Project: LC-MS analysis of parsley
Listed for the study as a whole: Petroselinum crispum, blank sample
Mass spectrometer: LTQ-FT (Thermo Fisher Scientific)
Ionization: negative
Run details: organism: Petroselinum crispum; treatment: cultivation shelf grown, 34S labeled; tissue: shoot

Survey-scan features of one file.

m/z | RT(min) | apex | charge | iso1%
855.3877 | 44.35 | 2.7e4 | 1 | 41
387.1660 | 44.38 | 1.2e5 | 1 | 19
463.2186 | 44.38 | 9.2e4 | 1 | 20
881.4025 | 44.38 | 7.6e4 | 1 | 39
417.2131 | 44.38 | 5.3e4 | 1 | 20
597.2403 | 44.38 | 3.8e4 | 1 | 29
875.3555 | 44.38 | 2.3e4 | 1 | 36
943.4031 | 44.41 | 4.0e4 | 1 | 42
891.4235 | 44.41 | 3.2e4 | 1 | 59
683.1826 | 44.41 | 3.1e4 | 1 | 30
851.3927 | 44.41 | 2.4e4 | - | -
921.4345 | 44.44 | 8.5e4 | 1 | 45
967.4406 | 44.44 | 4.1e4 | 1 | 39
615.1929 | 44.44 | 3.9e4 | 1 | 33
687.2138 | 44.44 | 2.8e4 | 1 | 29
589.2501 | 44.47 | 1.1e5 | 1 | 29
637.2715 | 44.47 | 3.3e4 | 1 | 39
559.1667 | 44.47 | 2.1e4 | 1 | 33
935.4129 | 44.47 | 2.1e4 | - | -
851.2999 | 44.50 | 4.7e4 | - | -
566.2456 | 44.50 | 4.5e4 | 1 | 24
715.2453 | 44.50 | 4.0e4 | 1 | 36
919.4191 | 44.50 | 3.5e4 | 1 | 44
869.4023 | 44.50 | 2.5e4 | 1 | 49
767.3708 | 44.50 | 2.2e4 | 1 | 37
697.3649 | 44.54 | 6.9e4 | 1 | 36
457.1716 | 44.54 | 5.1e4 | 1 | 26
621.2398 | 44.57 | 4.8e4 | 1 | 35
635.1253 | 44.57 | 4.2e4 | 1 | 30
593.2814 | 44.57 | 3.8e4 | 1 | 28
613.2136 | 44.60 | 4.9e4 | 1 | 30
761.3446 | 44.60 | 2.3e4 | - | -
629.1722 | 44.63 | 1.2e5 | 1 | 24
487.1821 | 44.63 | 1.0e5 | 1 | 27
813.3761 | 44.63 | 5.0e4 | 1 | 42
769.3864 | 44.63 | 4.4e4 | 1 | 47
905.3299 | 44.63 | 3.7e4 | 1 | 59
458.1878 | 44.63 | 3.1e4 | - | -
509.1301 | 44.63 | 2.9e4 | - | -
529.2138 | 44.63 | 2.7e4 | - | -
681.2772 | 44.63 | 2.6e4 | - | -
585.1823 | 44.63 | 2.4e4 | - | -
675.2504 | 44.63 | 2.2e4 | 1 | 30
762.2251 | 44.67 | 6.1e4 | 1 | 34
883.3813 | 44.67 | 4.7e4 | 1 | 51
729.3914 | 44.67 | 4.3e4 | 1 | 30
811.3599 | 44.67 | 4.0e4 | 1 | 36
483.2084 | 44.67 | 3.7e4 | - | -
501.2343 | 44.67 | 3.4e4 | - | -
727.3754 | 44.67 | 3.3e4 | 1 | 21
485.1667 | 44.67 | 3.1e4 | 1 | 28
621.2765 | 44.67 | 3.0e4 | 1 | 27
565.1564 | 44.70 | 5.1e4 | 1 | 26
827.2977 | 44.70 | 3.2e4 | - | -
677.2661 | 44.70 | 2.2e4 | - | -
547.2036 | 44.74 | 7.6e4 | 1 | 30
1017.4409 | 44.74 | 5.0e4 | 1 | 57
461.2394 | 44.74 | 3.5e4 | 1 | 26
609.1462 | 44.74 | 2.6e4 | 1 | 29
611.1620 | 44.74 | 2.1e4 | - | -
431.0985 | 44.77 | 1.2e5 | 1 | 20
547.1673 | 44.77 | 1.2e5 | 1 | 20
863.2617 | 44.77 | 4.1e4 | 1 | 30
693.2778 | 44.77 | 3.5e4 | 1 | 60
565.1777 | 44.77 | 3.0e4 | - | -
515.1772 | 44.77 | 2.9e4 | - | -
453.1403 | 44.77 | 2.8e4 | - | -
501.1616 | 44.77 | 2.3e4 | - | -
959.3042 | 44.80 | 5.7e4 | 1 | 52
561.1827 | 44.80 | 5.4e4 | 1 | 26
699.3811 | 44.80 | 3.5e4 | 1 | 45
899.2835 | 44.80 | 3.0e4 | 1 | 59
549.2196 | 44.80 | 2.9e4 | - | -
933.3247 | 44.80 | 2.6e4 | 1 | 48
819.2372 | 44.80 | 2.5e4 | - | -
567.1722 | 44.80 | 2.4e4 | - | -
947.3402 | 44.80 | 2.2e4 | - | -
843.2004 | 44.84 | 1.1e5 | 1 | 41
431.1562 | 44.84 | 7.0e4 | - | -
977.2581 | 44.84 | 4.8e4 | 1 | 48
1087.2810 | 44.84 | 3.5e4 | 1 | 40
781.2773 | 44.84 | 3.1e4 | 1 | 46
1193.3351 | 44.84 | 2.8e4 | - | -
511.2401 | 44.84 | 2.7e4 | - | -
349.1129 | 44.84 | 2.6e4 | - | -
1121.3765 | 44.84 | 2.5e4 | - | -
690.9456 | 44.84 | 2.4e4 | - | -
897.3040 | 44.84 | 2.3e4 | - | -
552.7591 | 44.84 | 2.3e4 | - | -
1095.4884 | 44.84 | 2.2e4 | - | -
477.1617 | 44.84 | 2.2e4 | - | -
815.2051 | 44.88 | 1.2e5 | 1 | 34
599.2563 | 44.88 | 6.7e4 | - | -
879.3503 | 44.88 | 6.0e4 | 1 | 47
862.2053 | 44.88 | 5.6e4 | 1 | 45
1125.2975 | 44.88 | 4.9e4 | 1 | 47
1255.3637 | 44.88 | 4.3e4 | 1 | 63
827.2623 | 44.88 | 4.2e4 | - | -
1019.4567 | 44.88 | 4.1e4 | 1 | 51
1105.3805 | 44.88 | 3.8e4 | 1 | 55
837.2463 | 44.88 | 3.8e4 | 1 | 51
525.1831 | 44.88 | 3.5e4 | - | -
876.3221 | 44.88 | 3.3e4 | - | -
411.1131 | 44.88 | 3.3e4 | - | -
649.1415 | 44.88 | 3.1e4 | - | -
1257.3211 | 44.88 | 2.7e4 | - | -
861.1506 | 44.88 | 2.7e4 | - | -
876.1055 | 44.88 | 2.4e4 | - | -
761.2148 | 44.91 | 1.1e5 | 1 | 39
1235.3005 | 44.91 | 8.9e4 | 1 | 48
1011.3576 | 44.91 | 8.9e4 | 1 | 38
937.2839 | 44.91 | 7.9e4 | 1 | 32
843.2300 | 44.91 | 6.3e4 | 1 | 43
1223.3005 | 44.91 | 6.0e4 | - | -
865.2982 | 44.91 | 5.9e4 | - | -
1263.4059 | 44.91 | 5.6e4 | 1 | 71
545.1156 | 44.91 | 4.8e4 | 1 | 39
923.3407 | 44.91 | 4.5e4 | - | -
877.2982 | 44.91 | 4.1e4 | 1 | 37
164.6428 | 44.91 | 3.4e4 | - | -
877.1122 | 44.91 | 3.1e4 | - | -
823.2405 | 44.91 | 2.7e4 | - | -
721.1092 | 44.95 | 6.4e4 | - | -
819.2565 | 44.95 | 6.3e4 | - | -
1163.2780 | 44.95 | 6.0e4 | 1 | 72
933.4344 | 44.95 | 4.2e4 | 1 | 57
841.2784 | 44.95 | 3.3e4 | - | -
601.1782 | 44.95 | 2.3e4 | - | -
325.0931 | 44.98 | 5.4e4 | - | -
985.3216 | 44.98 | 3.8e4 | - | -
995.3269 | 44.98 | 3.6e4 | - | -
825.2476 | 44.98 | 3.1e4 | - | -
840.1497 | 44.98 | 2.8e4 | - | -
921.2551 | 44.98 | 2.6e4 | - | -
1013.2797 | 44.98 | 2.5e4 | - | -
823.2494 | 44.98 | 2.1e4 | - | -
1045.3435 | 45.02 | 1.2e5 | 1 | 42
633.2411 | 45.02 | 9.3e4 | 1 | 31
614.1888 | 45.02 | 5.8e4 | 1 | 51
176.2517 | 45.02 | 5.1e4 | - | -
881.1814 | 45.02 | 4.9e4 | 1 | 45
947.4136 | 45.02 | 4.3e4 | 1 | 49
552.7687 | 45.02 | 4.2e4 | - | -
881.2794 | 45.02 | 3.9e4 | 1 | 48
603.1576 | 45.02 | 2.9e4 | - | -
345.4832 | 45.02 | 2.9e4 | - | -
1069.4028 | 45.02 | 2.9e4 | - | -
502.5169 | 45.02 | 2.9e4 | - | -
881.1536 | 45.02 | 2.7e4 | 1 | 52
881.2990 | 45.02 | 2.6e4 | 1 | 46
919.1933 | 45.02 | 2.6e4 | - | -
920.2477 | 45.02 | 2.5e4 | - | -
368.5140 | 45.02 | 2.2e4 | - | -
1285.3534 | 45.06 | 1.1e5 | 1 | 51
830.2822 | 45.06 | 5.4e4 | 1 | 22
690.9705 | 45.06 | 4.9e4 | - | -
779.1520 | 45.06 | 4.8e4 | - | -
1071.2877 | 45.06 | 3.8e4 | 1 | 63
1129.3311 | 45.06 | 3.5e4 | - | -
897.1957 | 45.06 | 3.4e4 | - | -
789.6685 | 45.06 | 3.3e4 | - | -
993.1978 | 45.06 | 3.1e4 | - | -
502.5226 | 45.06 | 2.7e4 | - | -
722.1121 | 45.06 | 2.3e4 | - | -
1293.3432 | 45.09 | 9.8e4 | 1 | 77
1103.3859 | 45.09 | 8.6e4 | 1 | 60
1351.3868 | 45.09 | 5.4e4 | 1 | 81
1003.3697 | 45.09 | 4.7e4 | 1 | 38
552.7736 | 45.09 | 3.7e4 | - | -
961.3209 | 45.09 | 3.5e4 | 1 | 63
1061.4118 | 45.09 | 3.3e4 | - | -
562.5158 | 45.09 | 3.0e4 | - | -
881.1631 | 45.09 | 2.4e4 | 1 | 58
939.2153 | 45.09 | 2.3e4 | - | -
846.0812 | 45.12 | 4.3e4 | - | -
1019.3644 | 45.12 | 3.2e4 | - | -
1224.3046 | 45.12 | 3.1e4 | - | -
905.1931 | 45.12 | 2.5e4 | - | -
851.3195 | 45.12 | 2.4e4 | - | -
887.3197 | 45.15 | 9.6e4 | 1 | 46
1281.3427 | 45.15 | 4.4e4 | 1 | 77
935.1549 | 45.15 | 4.3e4 | - | -
939.3170 | 45.15 | 2.8e4 | - | -
470.1310 | 45.15 | 2.5e4 | - | -
1165.2932 | 45.19 | 1.2e5 | 1 | 51
1107.2506 | 45.19 | 9.6e4 | 1 | 56
517.1570 | 45.19 | 3.6e4 | - | -
937.3920 | 45.19 | 2.9e4 | - | -
885.3048 | 45.19 | 2.8e4 | - | -
1093.4744 | 45.19 | 2.7e4 | - | -
1075.3701 | 45.22 | 7.8e4 | 1 | 59
621.1464 | 45.22 | 7.5e4 | 1 | 29
509.2244 | 45.22 | 6.9e4 | - | -
875.3199 | 45.22 | 5.6e4 | - | -
757.2107 | 45.22 | 4.8e4 | - | -
933.3623 | 45.22 | 4.4e4 | 1 | 51
513.2556 | 45.22 | 3.6e4 | - | -
815.2534 | 45.22 | 3.6e4 | - | -
1097.3018 | 45.22 | 3.5e4 | - | -
419.1924 | 45.22 | 3.0e4 | - | -
